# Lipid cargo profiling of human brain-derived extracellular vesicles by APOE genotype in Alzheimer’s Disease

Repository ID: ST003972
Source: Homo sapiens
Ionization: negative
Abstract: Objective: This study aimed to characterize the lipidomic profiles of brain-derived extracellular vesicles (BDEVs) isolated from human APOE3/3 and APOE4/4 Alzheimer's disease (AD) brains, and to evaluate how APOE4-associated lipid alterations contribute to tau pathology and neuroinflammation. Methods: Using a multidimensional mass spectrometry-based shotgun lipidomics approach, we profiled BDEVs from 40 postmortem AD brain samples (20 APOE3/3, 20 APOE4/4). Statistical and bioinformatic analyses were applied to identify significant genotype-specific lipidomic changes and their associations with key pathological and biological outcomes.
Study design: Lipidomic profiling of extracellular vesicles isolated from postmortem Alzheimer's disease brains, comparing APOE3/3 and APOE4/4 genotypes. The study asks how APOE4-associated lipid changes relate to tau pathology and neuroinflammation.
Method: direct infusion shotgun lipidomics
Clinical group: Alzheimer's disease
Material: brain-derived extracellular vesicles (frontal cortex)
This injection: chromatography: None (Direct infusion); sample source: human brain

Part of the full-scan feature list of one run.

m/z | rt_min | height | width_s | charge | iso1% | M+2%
759.519 | 2.85 | 1.6e5 | 3 | - | - | -
842.593 | 2.85 | 1.5e5 | 3 | 1 | 68 | -
889.628 | 2.92 | 1.6e6 | 3 | 1 | 65 | -
906.636 | 2.92 | 1.5e6 | 3 | 1 | 51 | -
916.657 | 2.92 | 8.5e5 | 3 | 1 | 53 | -
836.541 | 2.92 | 8.0e5 | 3 | - | - | -
862.655 | 2.92 | 7.6e5 | 3 | - | - | -
905.624 | 2.92 | 6.3e5 | 3 | - | - | -
887.558 | 2.92 | 6.2e5 | 3 | - | - | -
920.652 | 2.92 | 4.2e5 | 3 | - | - | -
932.652 | 2.92 | 4.1e5 | 3 | - | - | -
863.567 | 2.92 | 3.4e5 | 3 | - | - | -
918.636 | 2.92 | 3.3e5 | 3 | - | - | -
904.656 | 2.92 | 3.2e5 | 3 | - | - | -
848.640 | 2.92 | 3.0e5 | 3 | - | - | -
858.523 | 2.92 | 2.8e5 | 3 | - | - | -
806.549 | 2.92 | 2.5e5 | 3 | - | - | -
878.605 | 2.92 | 2.4e5 | 3 | - | - | -
861.551 | 2.92 | 2.1e5 | 3 | - | - | -
874.655 | 2.92 | 1.6e5 | 3 | - | - | -
824.547 | 2.92 | 1.6e5 | 3 | - | - | -
592.950 | 3.00 | 2.2e5 | 3 | - | - | -
642.946 | 3.00 | 2.1e5 | 3 | - | - | -
728.012 | 3.00 | 2.1e5 | 3 | - | - | -
692.944 | 3.00 | 1.9e5 | 3 | - | - | -
609.950 | 3.00 | 1.9e5 | 4 | - | - | -
792.938 | 3.00 | 1.7e5 | 3 | - | - | -
576.955 | 3.00 | 1.7e5 | 2 | - | - | -
888.625 | 3.01 | 3.4e6 | 5 | - | - | -
906.636 | 3.01 | 1.7e6 | 5 | 1 | 48 | 15
904.620 | 3.01 | 1.2e6 | 5 | 1 | 52 | -
902.641 | 3.01 | 1.1e6 | 5 | 1 | 55 | -
890.640 | 3.01 | 9.9e5 | 5 | 1 | 59 | 11
916.656 | 3.01 | 9.7e5 | 5 | 1 | 54 | 14
892.620 | 3.01 | 6.2e5 | 5 | - | - | -
760.514 | 3.01 | 5.7e5 | 4 | - | - | -
812.546 | 3.01 | 5.0e5 | 4 | - | - | -
920.651 | 3.01 | 4.8e5 | 5 | 1 | 58 | -
918.636 | 3.01 | 4.4e5 | 5 | - | - | -
749.535 | 3.01 | 4.3e5 | 5 | - | - | -
748.523 | 3.01 | 3.8e5 | 5 | - | - | -
771.534 | 3.01 | 3.5e5 | 3 | - | - | -
817.581 | 3.01 | 3.4e5 | 4 | - | - | -
806.548 | 3.01 | 3.2e5 | 5 | 1 | 50 | 58
762.567 | 3.01 | 3.1e5 | 5 | - | - | -
866.593 | 3.01 | 2.8e5 | 4 | - | - | -
840.578 | 3.01 | 2.8e5 | 4 | - | - | -
684.588 | 3.01 | 2.6e5 | 5 | - | - | -
712.487 | 3.01 | 2.6e5 | 3 | 2 | 73 | -
878.605 | 3.01 | 2.3e5 | 5 | 1 | 53 | -
846.661 | 3.01 | 2.3e5 | 5 | - | - | -
886.609 | 3.01 | 2.3e5 | 5 | - | - | -
864.571 | 3.01 | 2.3e5 | 4 | - | - | -
931.520 | 3.01 | 2.1e5 | 3 | 1 | 57 | -
725.997 | 3.01 | 2.1e5 | 4 | 2 | 136 | -
864.652 | 3.01 | 2.0e5 | 5 | 1 | 78 | 26
568.440 | 3.01 | 2.0e5 | 4 | - | - | -
655.508 | 3.01 | 1.9e5 | 3 | - | - | -
941.807 | 3.01 | 1.9e5 | 5 | 1 | 70 | -
848.545 | 3.01 | 1.9e5 | 3 | - | - | -
842.593 | 3.01 | 1.9e5 | 4 | 1 | 57 | -
759.519 | 3.01 | 1.9e5 | 5 | - | - | -
762.522 | 3.01 | 1.8e5 | 5 | 1 | 40 | -
914.640 | 3.01 | 1.7e5 | 4 | - | - | -
630.541 | 3.01 | 1.7e5 | 3 | - | - | -
909.551 | 3.01 | 1.6e5 | 5 | - | - | -
588.495 | 3.01 | 1.6e5 | 3 | - | - | -
798.553 | 3.01 | 1.6e5 | 3 | - | - | -
917.660 | 3.10 | 6.2e5 | 2 | 1 | 24 | -
773.535 | 3.10 | 5.3e5 | 3 | - | - | -
777.566 | 3.10 | 4.1e5 | 3 | - | - | -
846.642 | 3.10 | 2.6e5 | 3 | - | - | -
587.501 | 3.10 | 2.2e5 | 22 | - | - | -
791.557 | 3.10 | 2.1e5 | 2 | - | - | -
724.487 | 3.10 | 2.0e5 | 3 | - | - | -
876.671 | 3.10 | 2.0e5 | 3 | - | - | -
931.520 | 3.10 | 1.7e5 | 3 | 1 | 68 | -
877.628 | 3.10 | 1.6e5 | 2 | - | - | -
725.478 | 3.10 | 1.5e5 | 5 | - | - | -
599.529 | 3.17 | 2.0e5 | 17 | - | - | -
802.524 | 3.23 | 1.8e5 | 8 | 1 | 54 | -
904.656 | 3.24 | 4.7e5 | 8 | - | - | -
884.539 | 3.24 | 2.6e5 | 5 | - | - | -
744.556 | 3.24 | 2.3e5 | 15 | - | - | -
656.576 | 3.24 | 2.2e5 | 10 | - | - | -
879.608 | 3.24 | 1.9e5 | 8 | - | - | -
887.612 | 3.24 | 1.6e5 | 7 | - | - | -
597.430 | 3.24 | 1.6e5 | 9 | - | - | -
934.667 | 3.24 | 1.5e5 | 3 | - | - | -
727.510 | 3.25 | 2.2e5 | 7 | - | - | -
888.625 | 3.43 | 4.2e6 | 2 | 1 | 53 | -
906.635 | 3.43 | 2.1e6 | 2 | 1 | 54 | 14
904.620 | 3.43 | 1.4e6 | 4 | 1 | 62 | -
902.641 | 3.43 | 1.4e6 | 3 | 1 | 54 | -
916.656 | 3.43 | 1.2e6 | 2 | - | - | -
844.645 | 3.43 | 1.2e6 | 3 | - | - | -
862.655 | 3.43 | 1.1e6 | 3 | 1 | 53 | 26
892.620 | 3.43 | 8.7e5 | 2 | 1 | 50 | -
887.557 | 3.43 | 7.8e5 | 2 | - | - | -
767.566 | 3.43 | 7.2e5 | 9 | - | - | -
932.651 | 3.43 | 6.3e5 | 2 | 1 | 50 | 28
920.651 | 3.43 | 5.7e5 | 3 | 1 | 57 | -
861.643 | 3.43 | 4.8e5 | 2 | 1 | 49 | -
883.536 | 3.43 | 4.4e5 | 4 | - | - | -
848.640 | 3.43 | 4.2e5 | 3 | - | - | -
762.567 | 3.43 | 3.7e5 | 5 | - | - | -
793.600 | 3.43 | 3.6e5 | 3 | - | - | -
858.523 | 3.43 | 3.6e5 | 4 | - | - | -
876.625 | 3.43 | 3.5e5 | 2 | - | - | -
858.660 | 3.43 | 3.3e5 | 5 | - | - | -
886.609 | 3.43 | 3.1e5 | 2 | - | - | -
738.541 | 3.43 | 2.8e5 | 7 | - | - | -
846.660 | 3.43 | 2.8e5 | 3 | 1 | 35 | -
874.655 | 3.43 | 2.6e5 | 3 | 1 | 50 | -
834.624 | 3.43 | 2.5e5 | 6 | 1 | 70 | -
905.659 | 3.43 | 2.5e5 | 6 | - | - | -
919.639 | 3.43 | 2.5e5 | 3 | - | - | -
909.551 | 3.43 | 2.4e5 | 2 | 1 | 59 | -
872.676 | 3.43 | 2.2e5 | 7 | - | - | -
739.534 | 3.43 | 1.9e5 | 3 | 1 | 51 | -
768.515 | 3.43 | 1.9e5 | 3 | - | - | -
914.641 | 3.43 | 1.9e5 | 2 | - | - | -
918.666 | 3.43 | 1.9e5 | 2 | - | - | -
658.527 | 3.43 | 1.8e5 | 7 | - | - | -
780.533 | 3.43 | 1.8e5 | 2 | 1 | 47 | -
862.554 | 3.43 | 1.7e5 | 2 | - | - | -
807.552 | 3.43 | 1.7e5 | 4 | - | - | -
933.537 | 3.43 | 1.7e5 | 6 | - | - | -
797.566 | 3.43 | 1.7e5 | 3 | - | - | -
659.551 | 3.43 | 1.7e5 | 3 | - | - | -
685.592 | 3.43 | 1.7e5 | 5 | - | - | -
767.543 | 3.43 | 1.6e5 | 2 | - | - | -
821.632 | 3.43 | 1.6e5 | 3 | - | - | -
877.675 | 3.43 | 1.5e5 | 3 | - | - | -
852.506 | 3.43 | 1.5e5 | 22 | 1 | 47 | -
751.550 | 3.49 | 2.0e5 | 8 | 1 | 41 | 22
728.563 | 3.49 | 1.7e5 | 4 | - | - | -
892.646 | 3.68 | 1.7e5 | 3 | - | - | -
796.544 | 3.75 | 1.7e6 | 16 | 1 | 50 | 9
916.656 | 3.75 | 9.1e5 | 5 | 1 | 61 | 15
682.592 | 3.75 | 8.9e5 | 9 | 1 | 49 | 25
822.580 | 3.75 | 8.2e5 | 9 | 1 | 57 | 28
860.640 | 3.75 | 7.1e5 | 9 | 1 | 59 | 23
598.498 | 3.75 | 6.8e5 | 9 | 1 | 39 | 23
816.577 | 3.75 | 6.7e5 | 5 | 1 | 58 | 14
857.520 | 3.75 | 6.1e5 | 6 | 1 | 51 | 15
847.647 | 3.75 | 6.1e5 | 9 | 1 | 21 | 66
586.498 | 3.75 | 5.4e5 | 9 | 1 | 32 | 34
726.545 | 3.75 | 4.7e5 | 12 | 1 | 47 | -
749.535 | 3.75 | 4.2e5 | 6 | - | - | -
629.492 | 3.75 | 4.0e5 | 15 | 1 | 44 | 30
777.566 | 3.75 | 3.7e5 | 5 | - | - | -
699.498 | 3.75 | 3.3e5 | 4 | 1 | 39 | -
936.939 | 3.75 | 3.3e5 | 5 | - | - | -
792.533 | 3.75 | 3.3e5 | 9 | - | - | -
700.530 | 3.75 | 3.1e5 | 9 | 1 | 41 | -
775.550 | 3.75 | 3.1e5 | 9 | 1 | 44 | -
970.942 | 3.75 | 2.9e5 | 7 | - | - | -
725.495 | 3.75 | 2.8e5 | 4 | 2 | 78 | -
816.533 | 3.75 | 2.5e5 | 9 | 1 | 43 | 33
747.499 | 3.75 | 2.5e5 | 6 | 1 | 39 | -
742.540 | 3.75 | 2.5e5 | 12 | - | - | -
744.557 | 3.75 | 2.3e5 | 8 | 1 | 43 | -
713.495 | 3.75 | 2.3e5 | 6 | 2 | 76 | -
680.511 | 3.75 | 2.2e5 | 7 | - | - | -
758.535 | 3.75 | 2.2e5 | 4 | - | - | -
824.547 | 3.75 | 2.1e5 | 4 | 1 | 40 | 25
609.950 | 3.75 | 2.1e5 | 2 | - | - | -
926.934 | 3.75 | 2.0e5 | 5 | - | - | -
844.564 | 3.75 | 2.0e5 | 6 | - | - | -
846.550 | 3.75 | 2.0e5 | 14 | 1 | 64 | 89
892.932 | 3.75 | 1.9e5 | 2 | - | - | -
716.525 | 3.75 | 1.9e5 | 15 | 1 | 46 | -
968.946 | 3.75 | 1.9e5 | 2 | - | - | -
655.508 | 3.75 | 1.9e5 | 6 | 1 | 54 | -
728.562 | 3.75 | 1.8e5 | 10 | 1 | 43 | -
874.655 | 3.75 | 1.8e5 | 14 | 1 | 49 | -
992.925 | 3.75 | 1.8e5 | 3 | - | - | -
759.519 | 3.75 | 1.8e5 | 4 | - | - | -
693.472 | 3.75 | 1.8e5 | 4 | 1 | 42 | -
738.503 | 3.75 | 1.7e5 | 5 | 2 | 63 | -
740.501 | 3.75 | 1.6e5 | 9 | 1 | 63 | -
868.952 | 3.75 | 1.6e5 | 3 | - | - | -
876.671 | 3.75 | 1.6e5 | 9 | 1 | 82 | 46
826.941 | 3.75 | 1.6e5 | 5 | - | - | -
692.944 | 3.75 | 1.5e5 | 6 | - | - | -
792.938 | 3.75 | 1.5e5 | 4 | - | - | -
934.944 | 3.75 | 1.5e5 | 3 | - | - | -
659.947 | 3.75 | 1.5e5 | 3 | - | - | -
759.941 | 3.75 | 1.5e5 | 4 | - | - | -
788.546 | 3.76 | 1.1e7 | 5 | 1 | 44 | 11
794.548 | 3.76 | 5.6e6 | 16 | - | - | -
885.551 | 3.76 | 4.6e6 | 6 | 1 | 53 | 14
888.625 | 3.76 | 3.6e6 | 4 | 1 | 56 | -
600.513 | 3.76 | 3.0e6 | 9 | 1 | 39 | 5
834.530 | 3.76 | 2.7e6 | 6 | 1 | 82 | 29
786.530 | 3.76 | 2.3e6 | 5 | 1 | 49 | -
765.569 | 3.76 | 2.3e6 | 11 | 1 | 44 | -
768.533 | 3.76 | 2.3e6 | 9 | 1 | 46 | 31
906.636 | 3.76 | 1.9e6 | 4 | 1 | 52 | -
